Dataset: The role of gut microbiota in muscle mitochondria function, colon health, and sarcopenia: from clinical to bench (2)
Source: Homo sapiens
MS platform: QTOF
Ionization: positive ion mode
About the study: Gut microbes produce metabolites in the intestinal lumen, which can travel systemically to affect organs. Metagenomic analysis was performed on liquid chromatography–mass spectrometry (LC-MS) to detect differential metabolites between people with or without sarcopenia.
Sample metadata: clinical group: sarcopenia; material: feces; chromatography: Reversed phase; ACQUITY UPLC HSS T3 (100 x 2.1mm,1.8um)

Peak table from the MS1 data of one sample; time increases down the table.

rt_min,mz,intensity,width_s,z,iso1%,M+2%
3.13,135.081,3.1e2,7,-,-,-
3.14,93.070,5.2e2,51,-,-,-
3.14,387.157,4.0e2,2,-,-,-
3.14,125.096,3.3e2,3,-,-,-
3.15,340.175,4.4e2,10,-,-,-
3.15,97.065,4.3e2,27,-,-,-
3.15,85.029,3.4e2,20,-,-,-
3.15,71.953,3.8e2,18,-,-,-
3.15,221.077,3.1e2,4,-,-,-
3.16,72.081,1.0e3,3,-,-,-
3.16,118.086,5.9e2,5,-,-,-
3.16,174.113,4.6e2,2,-,-,-
3.16,74.932,2.7e2,4,-,-,-
3.17,244.097,6.6e2,2,-,-,-
3.17,338.968,3.6e2,4,-,-,-
3.17,107.967,3.5e2,6,-,-,-
3.17,289.939,3.0e2,9,-,-,-
3.18,215.126,6.5e2,13,-,-,-
3.18,193.973,2.7e2,5,-,-,-
3.18,259.940,2.4e2,3,-,-,-
3.19,252.123,9.7e2,3,-,-,-
3.19,255.121,5.9e2,11,-,-,-
3.19,302.151,4.9e2,3,-,-,-
3.19,86.061,4.1e2,4,-,-,-
3.19,145.007,2.9e2,2,-,-,-
3.19,191.022,2.7e2,10,-,-,-
3.20,456.248,7.1e2,4,-,-,-
3.20,311.146,4.5e2,21,-,-,-
3.20,94.041,4.4e2,69,-,-,-
3.20,113.964,3.8e2,6,-,-,-
3.20,283.115,3.8e2,3,-,-,-
3.20,279.170,9.8e2,4,-,-,-
3.20,223.094,8.8e2,22,-,-,-
3.20,85.065,3.9e2,25,-,-,-
3.20,199.096,3.6e2,6,-,-,-
3.20,126.021,2.6e2,6,-,-,-
3.21,99.044,9.8e2,26,-,-,-
3.21,347.121,6.5e2,3,-,-,-
3.21,340.259,5.4e2,5,-,-,-
3.22,325.138,7.5e2,2,-,-,-
3.22,113.060,7.2e2,24,-,-,-
3.22,127.075,5.8e2,55,-,-,-
3.22,243.119,3.7e2,5,-,-,-
3.23,185.116,9.9e2,5,-,-,-
3.23,241.099,8.0e2,5,-,-,-
3.23,446.260,5.2e2,2,-,-,-
3.23,239.127,4.9e2,27,-,-,-
3.23,295.154,3.4e2,9,-,-,-
3.23,167.070,3.0e2,5,-,-,-
3.23,316.223,2.8e2,4,-,-,-
3.24,123.081,4.8e2,43,-,-,-
3.24,111.044,4.5e2,46,-,-,-
3.24,139.039,3.3e2,2,-,-,-
3.24,285.130,3.1e2,5,-,-,-
3.24,135.081,3.1e2,3,-,-,-
3.25,291.085,1.2e3,3,-,-,-
3.25,453.209,8.9e2,2,-,-,-
3.25,415.253,7.5e2,2,-,-,-
3.25,213.118,7.1e2,2,-,-,-
3.25,283.112,5.7e2,4,-,-,-
3.25,281.136,5.3e2,12,-,-,-
3.25,251.164,4.7e2,2,-,-,-
3.25,241.143,4.0e2,5,-,-,-
3.25,179.107,3.8e2,9,-,-,-
3.25,83.050,3.5e2,7,-,-,-
3.25,119.086,3.4e2,4,-,-,-
3.25,221.117,3.1e2,2,-,-,-
3.25,279.121,1.2e3,3,-,-,-
3.25,311.053,9.7e2,4,-,-,-
3.25,269.137,8.7e2,16,-,-,-
3.25,289.070,7.1e2,4,-,-,-
3.25,249.111,6.7e2,18,-,-,-
3.25,149.096,4.6e2,22,-,-,-
3.25,307.115,4.5e2,14,-,-,-
3.25,107.086,4.4e2,25,-,-,-
3.25,359.228,4.3e2,2,-,-,-
3.25,260.149,2.6e2,6,-,-,-
3.26,165.091,1.1e3,15,-,-,-
3.26,81.070,8.7e2,30,-,-,-
3.26,257.137,4.8e2,3,-,-,-
3.26,181.122,4.5e2,10,-,-,-
3.26,125.059,3.9e2,2,-,-,-
3.26,223.133,3.6e2,6,-,-,-
3.27,71.049,5.8e2,2,-,-,-
3.27,229.145,5.2e2,3,-,-,-
3.27,253.143,5.2e2,25,-,-,-
3.27,373.244,3.8e2,2,-,-,-
3.27,225.148,3.2e2,5,-,-,-
3.28,175.112,5.8e2,2,-,-,-
3.28,283.151,4.4e2,8,-,-,-
3.28,288.135,4.2e2,2,-,-,-
3.28,151.112,3.6e2,2,-,-,-
3.28,259.939,3.4e2,5,-,-,-
3.29,282.191,6.6e2,2,-,-,-
3.29,332.217,6.1e2,4,-,-,-
3.30,271.116,4.0e2,8,-,-,-
3.30,338.967,3.6e2,12,-,-,-
3.30,107.967,3.6e2,6,-,-,-
3.31,262.981,4.3e2,17,-,-,-
3.31,302.207,3.1e2,2,-,-,-
